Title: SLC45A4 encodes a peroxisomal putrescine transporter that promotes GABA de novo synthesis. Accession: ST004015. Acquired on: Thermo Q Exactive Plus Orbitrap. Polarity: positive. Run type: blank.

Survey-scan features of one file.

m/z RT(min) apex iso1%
117.087 5.81 2.5e4 -
107.070 5.81 2.5e4 -
180.951 5.81 2.6e4 -
337.104 5.81 2.5e4 -
210.148 5.81 2.4e4 -
240.986 5.81 2.1e4 -
248.169 5.82 3.6e4 -
252.143 5.82 2.9e4 -
342.034 5.83 4.5e4 -
141.983 5.83 3.7e4 -
117.066 5.83 2.7e4 -
266.196 5.83 2.6e4 -
283.015 5.84 3.0e4 -
295.157 5.84 2.8e4 -
102.034 5.85 3.6e4 -
188.092 5.85 3.5e4 -
306.263 5.85 2.5e4 -
365.018 5.85 2.2e4 -
94.071 5.86 2.3e4 -
205.998 5.86 4.2e4 -
152.128 5.86 2.8e4 -
185.059 5.86 2.7e4 -
172.112 5.86 2.6e4 -
316.961 5.86 2.6e4 -
105.043 5.86 2.4e4 -
341.941 5.87 3.5e4 -
344.013 5.87 3.3e4 -
240.143 5.87 2.8e4 -
130.123 5.87 2.6e4 -
155.118 5.87 2.5e4 -
135.080 5.87 2.4e4 -
396.932 5.87 2.9e4 -
378.959 5.87 2.6e4 -
197.008 5.87 2.2e4 -
181.169 5.87 2.1e4 -
133.101 5.88 3.2e4 -
165.091 5.88 2.7e4 -
181.105 5.88 2.6e4 -
228.159 5.88 2.4e4 -
356.989 5.89 3.2e4 -
142.122 5.89 2.8e4 -
138.055 5.89 2.1e4 -
80.989 5.89 4.0e4 -
180.159 5.89 2.9e4 -
175.985 5.89 2.7e4 -
210.133 5.89 2.7e4 -
354.941 5.89 2.3e4 -
101.079 5.90 3.8e4 -
98.060 5.90 2.8e4 -
315.963 5.90 4.3e4 -
144.032 5.90 3.2e4 -
157.170 5.90 2.9e4 -
131.082 5.90 2.8e4 -
237.195 5.90 2.6e4 -
338.341 5.90 2.5e4 -
210.148 5.90 2.3e4 -
133.076 5.91 2.9e4 -
202.143 5.91 2.5e4 -
576.900 5.91 2.3e4 -
147.991 5.91 2.3e4 -
283.992 5.92 3.9e4 -
416.932 5.92 3.0e4 -
235.012 5.92 2.8e4 -
147.121 5.92 2.8e4 -
117.066 5.92 2.8e4 -
196.004 5.92 2.8e4 -
497.959 5.92 2.6e4 -
239.977 5.92 2.3e4 -
265.051 5.93 2.5e4 -
179.128 5.93 3.0e4 -
112.076 5.93 2.4e4 -
449.336 5.93 2.2e4 -
75.100 5.94 2.8e4 -
164.115 5.94 2.7e4 -
107.070 5.94 2.6e4 -
182.991 5.95 2.9e4 -
322.196 5.95 2.7e4 -
143.035 5.95 2.4e4 -
310.200 5.95 2.2e4 -
258.013 5.96 3.7e4 -
243.045 5.96 2.8e4 -
117.087 5.96 2.7e4 -
185.049 5.97 3.0e4 -
209.153 5.97 2.8e4 -
228.971 5.98 2.7e4 -
424.024 5.98 2.3e4 -
172.943 5.98 2.2e4 -
215.157 5.99 3.4e4 -
152.128 5.99 2.5e4 -
172.169 5.99 2.4e4 -
197.008 5.99 2.2e4 -
246.169 5.99 2.2e4 -
438.967 5.99 2.7e4 -
243.083 5.99 2.4e4 -
244.066 6.00 3.4e4 -
398.989 6.00 3.3e4 -
239.106 6.00 3.2e4 -
76.076 6.00 2.9e4 -
142.086 6.00 2.6e4 -
266.174 6.00 2.6e4 -
